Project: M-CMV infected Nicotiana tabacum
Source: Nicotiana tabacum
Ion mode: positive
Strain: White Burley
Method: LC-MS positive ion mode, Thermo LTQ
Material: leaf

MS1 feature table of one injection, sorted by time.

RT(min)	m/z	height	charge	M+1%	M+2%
0.67	333.2	2.4e4	-	-	-
0.68	428.2	3.4e4	1	22	9
0.68	401.9	3.1e4	-	-	-
0.68	476.2	2.0e4	-	-	-
0.68	258.2	1.8e4	-	-	-
0.68	386.3	1.5e4	-	-	-
0.68	327.8	1.3e4	-	-	-
0.68	427.4	1.3e4	-	-	-
0.68	397.3	1.2e4	-	-	-
0.68	398.3	9.9e3	-	-	-
0.68	295.3	9.6e3	-	-	-
0.68	496.3	9.2e3	-	-	-
0.68	475.2	7.6e3	-	-	-
0.68	479.9	7.5e3	-	-	-
0.68	89.0	2.6e4	-	-	-
0.68	221.1	2.4e4	-	-	-
0.68	408.1	2.0e4	-	-	-
0.68	394.3	1.8e4	-	-	-
0.68	336.1	1.6e4	-	-	-
0.68	392.0	1.4e4	-	-	-
0.68	363.3	1.4e4	1	31	23
0.68	254.0	1.4e4	-	-	-
0.68	300.0	1.3e4	1	34	-
0.68	223.1	1.2e4	-	-	-
0.68	337.1	1.2e4	-	-	-
0.68	526.3	8.3e3	-	-	-
0.68	297.2	8.3e3	-	-	-
0.68	525.1	8.1e3	-	-	-
0.68	497.2	8.0e3	-	-	-
0.68	252.2	7.9e3	-	-	-
0.68	331.5	7.9e3	-	-	-
0.68	209.5	7.5e3	-	-	-
0.69	448.0	4.5e4	1	30	-
0.69	166.1	4.5e4	-	-	-
0.69	201.4	4.3e4	-	-	-
0.69	152.1	4.3e4	-	-	-
0.69	268.2	4.3e4	-	-	-
0.69	367.2	3.6e4	1	25	11
0.69	228.2	3.5e4	-	-	-
0.69	332.2	3.4e4	-	-	-
0.69	195.0	2.4e4	-	-	-
0.69	521.1	2.2e4	1	22	-
0.69	219.2	2.0e4	-	-	-
0.69	349.1	1.9e4	-	-	-
0.69	325.3	1.6e4	-	-	-
0.69	214.1	1.4e4	-	-	-
0.69	350.1	1.4e4	-	-	-
0.69	472.0	1.3e4	-	-	-
0.69	472.9	1.2e4	-	-	-
0.69	257.4	9.7e3	-	-	-
0.70	151.1	3.8e4	-	-	-
0.70	99.0	3.3e4	-	-	-
0.70	186.1	2.8e4	-	-	-
0.70	127.1	2.4e4	-	-	-
0.70	256.1	1.8e4	-	-	-
0.70	243.1	1.7e4	-	-	-
0.70	260.3	1.4e4	-	-	-
0.70	194.4	9.7e3	-	-	-
0.70	447.3	7.8e3	-	-	-
0.71	180.1	4.5e4	-	-	-
0.71	101.0	3.4e4	-	-	-
0.71	97.0	1.4e4	-	-	-
0.71	100.1	1.1e4	-	-	-
0.71	303.0	7.7e3	-	-	-
0.71	179.3	4.5e4	-	-	-
0.71	222.1	3.0e4	-	-	-
0.71	129.1	2.8e4	-	-	-
0.71	140.1	8.6e3	-	-	-
0.72	146.2	2.4e4	-	-	-
0.72	249.2	2.0e4	-	-	-
0.72	247.2	1.5e4	-	-	-
0.72	292.3	7.9e3	-	-	-
0.73	115.1	1.6e4	-	-	-
0.73	236.1	1.0e4	-	-	-
0.73	455.1	1.1e4	1	24	-
0.73	489.0	9.0e3	-	-	-
0.73	141.1	8.4e3	-	-	-
0.74	93.0	3.7e4	-	-	-
0.74	113.1	2.1e4	-	-	-
0.74	394.0	1.5e4	-	-	-
0.74	372.3	1.5e4	-	-	-
0.74	162.2	1.2e4	-	-	-
0.74	472.2	1.0e4	-	-	-
0.74	108.0	1.0e4	-	-	-
0.74	234.3	7.9e3	-	-	-
0.75	340.1	1.5e4	-	-	-
0.75	393.5	8.6e3	-	-	-
0.75	532.3	8.1e3	-	-	-
0.75	337.2	7.7e3	-	-	-
0.75	417.0	2.9e4	1	16	-
0.75	230.3	7.6e3	-	-	-
0.76	370.2	3.1e4	1	39	-
0.76	276.2	1.5e4	-	-	-
0.76	369.5	1.5e4	-	-	-
0.76	111.0	9.6e3	-	-	-
0.77	161.1	3.5e4	-	-	-
0.77	308.1	1.4e4	-	-	-
0.77	251.2	1.1e4	-	-	-
0.77	125.1	1.0e4	-	-	-
0.79	225.0	2.2e4	-	-	-
0.79	224.2	1.8e4	-	-	-
0.80	215.2	1.0e4	-	-	-
0.80	271.3	8.9e3	-	-	-
0.80	238.2	7.9e3	-	-	-
0.81	248.0	3.9e4	-	-	-
0.81	240.2	1.3e4	-	-	-
0.81	474.9	1.1e4	-	-	-
0.81	441.0	9.2e3	-	-	-
0.82	700.8	2.2e4	-	-	-
0.82	783.0	1.9e4	1	30	11
0.82	396.1	1.5e4	1	10	8
0.82	269.2	1.4e4	-	-	-
0.82	516.9	9.3e3	1	43	-
0.82	684.2	9.0e3	1	71	27
0.82	543.3	8.8e3	1	19	-
0.82	342.3	8.0e3	-	-	-
0.83	145.1	3.9e4	-	-	-
0.83	325.1	3.3e4	-	-	-
0.83	738.0	2.9e4	1	27	-
0.83	522.2	1.9e4	1	32	-
0.83	365.3	1.5e4	1	19	-
0.83	91.9	8.1e3	-	-	-
0.83	289.2	7.6e3	-	-	-
0.83	676.9	3.4e4	1	35	-
0.83	816.9	1.2e4	1	77	-
0.83	343.3	1.0e4	-	-	-
0.83	835.9	1.0e4	-	-	-
0.83	932.3	8.1e3	-	-	-
0.84	264.3	2.3e4	-	-	-
0.84	179.2	2.3e4	-	-	-
0.84	493.9	1.0e4	-	-	-
0.84	609.0	8.5e3	-	-	-
0.84	590.0	7.8e3	-	-	-
0.85	380.0	1.6e4	1	31	16
0.85	306.2	9.5e3	-	-	-
0.85	265.3	8.1e3	-	-	-
0.85	272.2	3.5e4	-	-	-
0.85	182.1	3.3e4	-	-	-
0.85	273.2	1.2e4	-	-	-
0.86	247.8	4.3e4	-	-	-
0.86	190.2	1.8e4	-	-	-
0.86	246.3	1.3e4	-	-	-
0.86	138.1	1.3e4	-	-	-
0.86	266.1	8.7e3	-	-	-
0.87	256.1	3.4e4	1	20	-
0.87	206.2	2.4e4	-	-	-
0.87	329.5	1.4e4	-	-	-
0.87	293.2	1.0e4	-	-	-
0.87	128.1	9.4e3	-	-	-
0.88	267.2	3.0e4	1	21	-
0.88	162.2	2.0e4	-	-	-
0.88	245.1	1.2e4	-	-	-
0.88	236.2	9.7e3	-	-	-
0.88	419.9	9.1e3	-	-	-
0.88	249.1	3.6e4	1	23	-
0.88	157.0	3.0e4	-	-	-
0.88	419.3	7.5e3	-	-	-
0.89	325.1	1.3e4	-	-	-
0.89	320.0	1.1e4	-	-	-
0.89	327.1	8.6e3	-	-	-
0.89	583.9	8.3e3	1	28	-
0.89	368.6	7.6e3	-	-	-
0.90	369.1	4.4e4	1	20	-
0.90	436.9	2.4e4	1	19	11
0.90	340.2	1.8e4	-	-	-
0.90	192.1	1.4e4	-	-	-
0.90	610.0	9.1e3	-	-	-
0.90	270.0	7.9e3	-	-	-
0.90	220.1	1.7e4	-	-	-
0.90	287.0	1.6e4	-	-	-
0.90	209.0	1.3e4	-	-	-
0.91	413.9	1.1e4	1	36	-
0.91	610.2	9.7e3	-	-	-
0.91	624.2	8.4e3	1	37	17
0.93	266.1	9.2e3	-	-	-
0.93	286.2	7.7e3	-	-	-
0.93	284.2	9.4e3	-	-	-
0.93	263.2	9.4e3	-	-	-
0.94	395.2	1.9e4	-	-	-
0.94	341.3	1.7e4	-	-	-
0.94	212.1	1.4e4	-	-	-
0.94	234.1	1.2e4	-	-	-
0.94	251.1	9.3e3	-	-	-
0.94	269.0	7.6e3	-	-	-
0.95	396.0	3.5e4	1	22	7
0.95	235.0	2.7e4	-	-	-
0.95	342.2	1.1e4	1	34	-
0.95	178.1	9.8e3	-	-	-
0.95	487.1	9.3e3	1	30	-
0.95	191.1	9.3e3	-	-	-
0.95	251.9	8.4e3	-	-	-
0.95	515.4	2.5e4	1	32	-
0.95	298.2	7.5e3	-	-	-
0.97	220.2	3.8e4	-	-	-
0.97	117.0	1.9e4	-	-	-
0.97	300.1	1.3e4	-	-	-
0.97	233.2	9.2e3	-	-	-
0.98	484.2	2.2e4	1	20	12
0.98	446.1	1.1e4	-	-	-
0.98	243.0	1.2e4	-	-	-
